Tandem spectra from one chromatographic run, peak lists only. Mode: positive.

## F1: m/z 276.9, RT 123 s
64.2	46
95.2	49
116.9	43
134.9	48
136.9	49
162.9	53
166.9	55
180.9	47
180.9	46
211.0	45
216.9	44
234.9	100
235.9	46
245.9	47

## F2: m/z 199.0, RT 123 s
52.4	31
90.3	29
116.9	46
121.0	74
122.9	42
125.0	29
139.0	69
157.0	100
159.0	42
163.9	31
175.0	69
177.0	37
186.9	30
195.0	35

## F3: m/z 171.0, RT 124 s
66.2	28
98.0	52
106.4	39
107.0	40
108.0	28
116.9	100
125.0	47
126.0	41
134.0	42
134.5	45
134.9	71
156.1	50
164.0	36
171.0	30

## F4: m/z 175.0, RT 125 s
99.0	26
107.0	50
116.0	53
116.9	26
121.0	29
125.0	40
139.0	53
139.9	26
141.0	39
148.9	25
153.0	35
157.0	67
173.0	38
175.0	100

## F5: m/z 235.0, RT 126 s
66.0	30
86.0	31
100.8	29
101.1	38
116.9	30
180.9	31
184.9	36
198.9	100
200.9	34
203.9	30
216.9	27
218.9	29
233.0	29
234.9	39

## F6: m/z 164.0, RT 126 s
89.0	46
98.0	43
99.6	46
107.0	48
117.0	55
125.0	100
127.0	46
134.0	47
134.0	46
134.9	66
143.0	59
153.0	46
155.0	54
164.0	46

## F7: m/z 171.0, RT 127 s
84.9	36
86.3	38
88.5	40
88.9	45
116.0	56
116.9	69
134.0	38
134.5	44
134.9	92
135.9	43
137.0	48
147.5	41
153.0	100
171.0	46

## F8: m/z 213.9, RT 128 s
52.2	25
89.0	25
107.0	24
116.0	44
117.0	24
125.0	27
134.0	100
135.0	25
139.0	32
143.0	23
155.0	42
157.0	26
165.9	26
200.9	23

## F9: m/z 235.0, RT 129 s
51.6	33
121.0	37
125.9	32
168.9	34
176.9	32
178.9	47
183.9	34
198.9	40
208.9	39
212.9	41
216.9	52
216.9	47
233.0	40
235.0	100

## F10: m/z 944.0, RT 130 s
410.8	21
420.1	27
524.4	5
744.1	14
771.6	31
917.0	19
944.0	100
944.1	34

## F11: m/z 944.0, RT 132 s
703.7	34
704.2	52
803.7	40
813.6	38
814.1	42
818.7	17
924.0	42
936.3	33
944.0	100
944.0	40
944.2	34

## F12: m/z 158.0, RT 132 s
48.7	38
88.9	28
106.2	30
106.7	29
107.0	100
107.0	31
116.0	49
116.9	49
125.0	91
134.0	61
135.5	29
143.0	31
143.5	31
144.0	30

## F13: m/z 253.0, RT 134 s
128.5	13
139.0	17
174.0	14
180.9	33
198.9	100
199.9	25
201.9	13
211.4	17
216.9	70
217.9	23
234.9	52
236.9	17
237.0	15
253.0	22

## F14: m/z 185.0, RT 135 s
69.5	25
72.8	27
89.0	33
98.0	39
107.0	53
112.0	23
116.0	58
125.0	52
134.0	100
135.0	23
143.0	26
143.5	23
164.0	23
177.0	33

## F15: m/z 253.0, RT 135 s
45.3	19
72.6	22
105.1	20
198.9	86
200.9	28
208.9	31
212.9	24
216.9	60
231.9	20
234.9	100
236.0	22
236.9	30
252.9	37
253.0	37

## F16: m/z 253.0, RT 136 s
121.0	21
133.4	13
139.0	20
168.9	14
180.9	18
184.9	12
198.9	46
208.9	15
216.9	53
217.0	14
234.9	100
235.9	24
236.9	29
253.0	34

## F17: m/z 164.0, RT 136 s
105.9	16
107.0	45
116.0	49
117.0	26
117.9	22
125.0	54
134.0	28
134.5	27
143.0	100
144.0	27
145.9	25
152.9	24
158.0	22
164.0	21

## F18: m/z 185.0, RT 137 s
89.0	26
98.0	36
99.0	25
107.0	28
108.0	26
108.1	26
116.0	47
123.0	26
125.0	100
134.0	74
138.1	27
143.0	22
157.0	33
164.0	23

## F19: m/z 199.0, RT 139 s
108.2	30
116.9	31
121.0	36
122.9	37
134.9	43
139.0	100
141.0	41
141.0	34
145.0	34
157.0	42
159.0	31
175.0	70
177.0	38
184.2	36

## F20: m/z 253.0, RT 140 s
60.7	18
64.8	15
110.0	15
163.2	15
180.9	23
198.9	100
200.9	18
216.9	48
217.9	27
235.0	79
235.9	30
236.9	15
236.9	16
253.0	35

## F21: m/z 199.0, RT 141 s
67.1	25
89.3	25
116.0	29
116.9	24
123.0	44
134.9	23
139.0	38
139.9	26
141.0	30
157.0	100
159.0	33
175.0	88
176.0	27
177.0	27

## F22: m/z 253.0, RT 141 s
67.9	21
95.3	20
154.9	20
180.9	33
182.9	20
188.2	26
198.9	25
198.9	72
208.9	24
216.9	45
218.9	20
234.9	100
239.4	23
253.0	31

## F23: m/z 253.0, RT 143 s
67.4	17
115.2	16
122.4	18
146.5	16
175.0	16
180.9	25
194.9	19
198.9	100
199.9	21
200.9	17
216.9	58
234.9	64
235.9	15
253.0	35

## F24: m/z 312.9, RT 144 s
114.3	35
153.9	38
168.9	34
206.9	30
215.5	34
235.9	33
242.9	36
246.9	30
258.9	100
258.9	29
276.9	70
294.9	37
295.9	33
312.9	42

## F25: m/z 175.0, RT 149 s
95.4	20
107.0	28
116.9	34
118.9	25
121.9	19
125.0	31
130.0	24
137.0	24
139.0	100
140.0	20
143.0	22
157.0	84
161.1	22
175.0	76

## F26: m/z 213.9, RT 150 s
98.0	39
107.0	35
108.0	33
123.0	34
125.0	65
125.5	34
129.0	42
134.0	100
135.0	64
143.0	38
146.0	38
146.5	31
155.0	38
157.0	44

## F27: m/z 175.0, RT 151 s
77.5	16
89.0	18
98.0	16
120.9	29
121.0	30
125.0	16
134.0	20
136.9	16
139.0	100
140.0	32
151.0	17
157.0	46
164.0	17
175.0	46

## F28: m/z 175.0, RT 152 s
45.6	25
51.3	18
76.6	23
107.0	25
123.0	25
126.0	20
134.0	19
139.0	45
141.0	20
151.1	19
157.0	100
173.0	20
175.0	36
175.0	24

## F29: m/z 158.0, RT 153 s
62.1	28
89.0	51
98.0	37
99.0	28
107.0	92
107.5	50
116.0	88
116.9	46
118.0	32
120.9	27
125.0	75
134.0	100
143.0	25
153.0	35

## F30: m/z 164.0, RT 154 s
101.0	29
107.0	64
108.0	36
116.0	44
116.9	30
125.0	72
133.1	30
134.0	100
134.5	36
134.9	34
135.0	32
143.0	82
156.0	36
157.0	36

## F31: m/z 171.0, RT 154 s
46.5	25
89.0	21
89.5	5
103.9	6
116.0	29
116.9	32
125.0	34
128.2	9
132.9	29
134.0	44
134.9	100
152.9	49
167.2	16
171.0	40

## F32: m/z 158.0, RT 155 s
71.5	38
107.5	36
115.6	34
116.0	91
116.6	44
116.9	44
117.9	45
118.0	38
125.0	62
134.0	100
134.5	37
134.9	62
135.0	34
143.0	36

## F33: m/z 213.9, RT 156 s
65.4	31
87.8	41
89.0	68
98.0	39
107.0	41
116.0	37
125.0	38
134.0	100
134.9	63
143.0	31
145.0	31
145.9	51
155.5	30
175.0	30

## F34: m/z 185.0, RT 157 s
76.6	29
81.1	32
107.0	75
108.0	35
116.0	100
118.5	29
121.0	30
125.0	49
134.0	85
141.0	29
155.0	35
164.0	32
175.0	37
185.0	31

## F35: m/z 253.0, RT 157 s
121.0	32
141.0	23
164.9	25
165.5	25
183.9	24
186.2	23
198.9	57
200.9	32
216.9	100
218.9	30
230.9	24
234.9	76
236.9	34
253.0	22

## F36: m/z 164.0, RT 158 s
98.0	93
98.5	40
107.0	100
110.0	30
115.0	24
116.9	27
118.9	32
120.9	26
125.5	43
134.0	23
134.0	66
134.9	26
143.0	75
164.0	25

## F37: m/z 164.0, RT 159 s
89.0	24
89.4	22
98.0	30
107.0	33
116.0	23
116.5	23
116.9	35
130.1	25
134.0	100
136.0	23
136.0	23
143.0	25
143.5	26
157.0	22

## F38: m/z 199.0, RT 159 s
116.9	38
120.9	54
122.9	38
136.8	42
138.0	45
139.0	83
141.0	100
157.0	81
158.0	37
160.0	37
166.0	37
175.0	82
177.0	39
193.0	39

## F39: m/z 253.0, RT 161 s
123.0	17
129.1	16
139.0	15
198.9	92
199.9	21
200.9	23
208.9	32
213.9	16
216.9	28
218.0	15
234.9	100
235.9	21
236.9	19
253.0	38

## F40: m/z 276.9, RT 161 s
71.0	26
95.1	29
134.0	28
134.9	100
180.9	29
186.9	28
189.0	27
194.9	32
198.9	37
208.4	32
214.9	28
224.6	34
235.0	60
235.2	28

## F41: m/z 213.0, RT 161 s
49.4	22
98.0	42
107.0	27
116.0	67
116.9	32
117.2	24
127.0	24
127.9	22
134.0	100
134.9	22
143.0	22
143.5	29
164.0	39
169.0	33

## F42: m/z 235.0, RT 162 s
85.2	25
134.9	27
139.0	25
160.9	25
164.5	32
175.0	26
178.4	25
180.9	42
182.9	29
198.9	28
200.9	44
216.9	73
233.0	27
235.0	100

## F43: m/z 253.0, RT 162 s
56.6	16
99.6	15
110.2	15
167.0	15
167.1	19
180.9	15
198.9	44
208.9	16
216.9	19
218.9	15
234.9	100
236.0	19
236.9	21
240.4	19

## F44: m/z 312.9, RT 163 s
71.6	29
84.5	44
109.0	30
147.2	31
203.0	28
209.1	28
214.9	38
225.9	38
258.9	59
264.9	30
276.9	56
278.9	29
291.9	34
294.9	100

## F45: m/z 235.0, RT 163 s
67.1	31
124.5	32
129.3	38
134.0	55
135.0	35
151.5	35
160.9	33
177.9	33
186.9	43
187.4	34
188.9	35
198.9	99
216.9	32
235.0	100

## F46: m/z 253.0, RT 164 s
48.5	26
51.7	28
67.2	25
190.6	23
195.9	23
198.9	81
203.9	24
206.9	24
208.9	39
216.9	83
217.9	25
234.9	100
236.9	26
253.0	25

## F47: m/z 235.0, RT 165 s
59.4	28
64.2	30
141.9	27
144.0	41
160.6	31
160.9	31
168.9	27
180.9	58
191.9	28
198.9	100
203.6	34
208.9	33
216.9	35
235.0	34

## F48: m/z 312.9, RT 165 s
212.0	27
221.5	31
223.9	31
232.9	31
254.9	35
263.9	32
275.9	31
277.9	30
278.9	28
290.9	28
294.9	100
295.0	28
296.9	30
312.9	28

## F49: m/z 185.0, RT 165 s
91.9	29
98.0	34
107.0	57
113.0	29
116.0	49
125.7	29
129.9	29
134.0	100
134.5	32
141.9	34
149.0	40
157.0	40
164.0	31
164.0	35

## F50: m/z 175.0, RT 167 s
50.4	24
52.2	24
117.0	30
120.9	27
126.0	34
134.0	26
134.9	31
138.9	43
140.0	25
144.0	30
157.0	44
158.0	24
159.0	35
175.0	100

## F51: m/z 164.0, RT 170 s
98.0	30
98.5	23
109.0	20
116.0	55
116.9	27
125.0	52
134.0	100
134.1	30
134.9	23
135.0	28
135.0	34
143.0	28
153.0	20
155.5	24

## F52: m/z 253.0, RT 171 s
73.2	22
122.1	19
130.1	17
149.0	21
185.9	17
186.9	25
198.9	93
204.9	17
208.9	25
212.9	19
216.9	66
230.9	18
234.9	100
239.4	22

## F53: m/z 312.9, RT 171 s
58.3	41
145.7	41
158.9	42
228.9	41
250.9	52
258.9	78
260.9	55
276.9	100
278.9	79
290.9	45
291.9	47
294.9	81
295.0	50
296.4	46

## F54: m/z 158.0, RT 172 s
89.0	69
94.3	36
98.0	36
100.2	38
114.1	34
116.0	43
125.0	62
125.5	61
133.0	38
134.0	100
134.9	36
143.0	34
144.0	34
153.0	34

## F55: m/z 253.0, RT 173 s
59.0	15
83.0	14
101.8	14
168.9	24
174.9	16
175.0	28
194.9	16
196.9	17
198.9	92
200.9	14
216.9	46
230.9	16
235.0	100
237.0	27

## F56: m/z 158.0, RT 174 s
58.8	36
89.0	92
98.0	65
107.0	43
116.0	78
116.9	49
120.9	49
125.0	54
125.5	56
130.2	36
134.0	100
143.0	84
153.0	68
154.0	36

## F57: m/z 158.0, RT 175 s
61.9	34
62.9	37
98.0	65
101.9	38
107.0	68
116.0	60
116.9	36
125.0	100
126.0	46
133.9	36
134.0	98
143.0	67
144.0	36
153.0	35

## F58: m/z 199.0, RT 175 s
52.1	28
56.0	32
62.2	33
119.5	25
121.0	41
123.0	28
138.9	100
139.9	29
156.1	31
157.0	56
169.0	27
175.0	81
177.0	28
182.9	29

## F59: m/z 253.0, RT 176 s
96.9	35
156.9	35
162.9	37
180.9	38
181.1	35
185.9	31
198.9	53
199.9	42
216.6	34
216.9	33
217.9	43
234.9	100
236.9	42
252.9	43

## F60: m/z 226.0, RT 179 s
55.2	31
83.7	20
85.6	33
139.0	26
155.9	36
157.0	100
158.0	40
164.9	22
165.9	32
167.0	29
175.0	44
185.0	33
191.9	31
193.0	27

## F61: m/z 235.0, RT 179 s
63.4	41
78.0	35
127.0	33
164.0	37
178.9	33
191.8	36
192.9	59
198.9	48
208.9	35
215.7	40
216.9	54
221.9	31
223.9	33
235.0	100

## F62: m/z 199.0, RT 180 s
76.3	34
95.1	31
120.9	34
139.0	71
140.0	29
141.0	76
148.9	29
157.0	70
158.0	57
159.0	47
175.0	100
177.0	30
177.0	59
195.0	34

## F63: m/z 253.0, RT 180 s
81.5	14
96.5	13
116.1	12
139.0	14
142.2	12
155.9	14
157.0	16
180.9	13
196.9	14
198.9	53
208.9	13
216.9	40
234.9	100
252.9	17

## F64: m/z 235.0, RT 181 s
101.7	33
121.0	30
130.9	28
146.9	41
151.0	29
157.9	28
160.9	28
168.9	87
180.9	100
182.9	38
198.9	77
200.9	59
216.9	66
235.0	99

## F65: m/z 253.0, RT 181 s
60.5	14
175.0	15
180.9	24
185.9	16
195.0	15
195.9	18
198.9	54
200.9	23
216.9	28
221.5	16
235.0	100
236.9	20
239.4	13
243.4	14

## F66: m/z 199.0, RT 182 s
60.3	34
100.5	46
113.2	37
115.2	36
121.0	51
134.0	36
139.0	67
140.0	42
141.0	47
157.0	100
159.0	34
175.0	63
177.0	82
179.0	36

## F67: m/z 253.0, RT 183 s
106.6	20
139.9	20
146.9	32
156.0	21
163.0	21
164.9	22
180.9	24
198.9	100
200.9	43
216.9	50
234.9	83
236.0	27
253.0	24
253.0	20

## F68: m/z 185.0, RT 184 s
62.1	35
105.0	28
107.0	31
116.0	56
125.0	29
125.5	28
134.0	100
135.0	29
139.0	32
143.0	53
157.0	37
167.0	28
173.0	53
175.0	39

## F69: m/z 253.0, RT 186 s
117.6	28
139.0	24
165.9	30
177.9	25
180.0	22
193.0	22
197.8	23
198.9	100
201.0	22
216.9	80
217.9	35
219.0	26
234.9	86
252.9	47

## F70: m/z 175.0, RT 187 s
59.7	28
113.0	26
116.1	30
121.0	26
134.0	32
137.0	28
139.0	27
140.0	30
143.0	57
155.0	25
157.0	100
159.0	31
174.7	27
175.0	47

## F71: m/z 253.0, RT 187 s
89.7	27
103.0	24
130.9	23
180.9	54
194.9	23
198.9	100
210.9	26
216.9	30
218.9	35
230.9	25
234.9	89
236.0	29
236.9	25
253.0	73

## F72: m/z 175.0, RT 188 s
48.7	55
89.0	53
90.2	47
107.0	36
119.4	39
121.0	41
123.9	37
134.0	74
139.0	65
143.5	42
154.0	51
157.0	100
158.0	66
175.0	95

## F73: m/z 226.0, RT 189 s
49.1	50
51.2	48
63.1	52
77.7	54
105.0	40
116.9	49
120.9	71
122.5	41
155.9	39
164.9	52
167.0	48
175.0	100
185.9	39
200.9	51

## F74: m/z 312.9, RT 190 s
129.5	22
194.9	24
198.9	25
218.9	29
224.9	23
227.9	26
232.9	29
240.2	25
258.9	53
260.9	22
276.9	100
278.9	28
279.9	27
294.9	53

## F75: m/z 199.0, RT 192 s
103.9	38
116.0	33
134.9	45
135.3	37
138.9	100
140.0	30
141.0	34
157.0	69
159.0	46
169.0	31
169.9	30
175.0	56
177.0	32
186.0	34

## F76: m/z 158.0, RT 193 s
80.4	39
88.4	31
98.0	45
99.0	36
107.0	42
116.5	37
117.9	38
126.0	42
134.0	100
134.9	35
135.9	34
139.0	32
143.0	45
143.0	37

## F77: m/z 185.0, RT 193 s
89.5	23
94.2	26
98.0	47
107.0	27
116.0	100
120.8	24
134.5	24
135.0	43
136.9	23
143.0	41
143.5	24
144.0	31
157.0	35
175.0	32

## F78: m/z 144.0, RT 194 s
45.8	47
107.0	22
116.9	51
125.0	100
134.0	61

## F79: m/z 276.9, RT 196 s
121.0	48
127.8	57
134.9	73
134.9	47
173.9	47
180.9	49
198.9	100
199.0	49
199.9	51
217.9	49
235.0	94
235.9	53
253.0	52
254.0	53

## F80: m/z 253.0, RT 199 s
108.0	28
116.0	28
121.2	28
169.3	26
180.9	27
198.9	53
200.9	28
203.9	29
211.0	28
216.9	59
217.9	27
235.0	100
236.0	46
239.9	28

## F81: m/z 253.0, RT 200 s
82.3	17
96.9	15
155.0	14
168.9	20
172.3	16
176.4	17
198.9	56
216.9	51
230.9	15
230.9	14
234.9	100
235.9	18
236.9	14
253.0	19

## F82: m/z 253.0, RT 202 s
112.7	23
116.4	23
182.9	23
198.9	31
207.9	20
216.9	100
221.9	22
233.9	24
234.9	93
236.9	33
237.0	20
238.9	23
240.4	19
252.9	24

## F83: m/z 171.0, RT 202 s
80.6	8
90.9	27
107.0	35
116.9	29
125.0	40
134.9	100
136.0	33
148.9	28
153.0	43
168.9	16
169.0	27
169.1	28
171.0	28

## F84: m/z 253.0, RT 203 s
87.0	21
150.9	19
168.2	18
174.5	20
183.9	28
194.9	21
194.9	19
198.9	72
208.9	38
216.9	57
234.9	100
236.9	24
238.9	19
253.0	21

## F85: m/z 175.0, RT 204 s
51.6	21
53.4	23
88.7	20
107.0	21
116.0	21
116.9	20
118.9	19
134.9	19
139.0	100
141.0	23
157.0	32
159.0	22
164.0	22
175.0	56

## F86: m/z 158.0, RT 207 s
56.2	26
89.0	39
89.5	29
98.0	35
103.5	28
107.0	50
116.0	25
116.5	34
116.9	46
118.9	25
125.0	100
134.0	86
134.5	59
134.9	34

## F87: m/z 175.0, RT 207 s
47.8	36
91.0	26
102.8	25
104.9	28
116.5	32
122.0	37
123.0	53
139.0	48
154.0	28
155.0	28
157.0	100
158.0	25
167.5	29
175.0	28

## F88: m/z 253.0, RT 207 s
52.3	21
98.0	20
139.6	22
147.9	21
167.9	24
180.9	23
182.9	32
198.9	48
199.9	20
208.9	22
216.9	64
217.9	31
234.9	100
253.0	20

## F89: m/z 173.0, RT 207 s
73.5	23
89.5	28
111.9	26
116.9	27
121.0	22
132.0	33
134.9	28
137.0	37
138.3	30
139.0	100
143.0	27
157.0	82
158.0	29
171.0	42

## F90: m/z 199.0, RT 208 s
75.8	29
107.2	27
120.9	60
122.9	67
134.9	44
139.0	66
141.0	100
147.0	29
147.6	28
157.0	76
157.7	33
159.0	56
175.0	75
177.0	41

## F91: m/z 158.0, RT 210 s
89.0	36
96.6	34
98.0	57
107.0	64
112.8	31
116.0	74
116.9	47
125.0	64
134.0	100
134.5	56
134.7	31
135.0	35
143.0	70
147.5	33

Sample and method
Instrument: maXis
Study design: Fractions of extracts from 39 marine-derived actinomycete bacterial strains were analysed by LC-MS for natural product discovery. Solvent blanks are interspersed between samples. No experimental comparison is designed.
Run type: blank
Dataset: ICBG Stuffs Upload
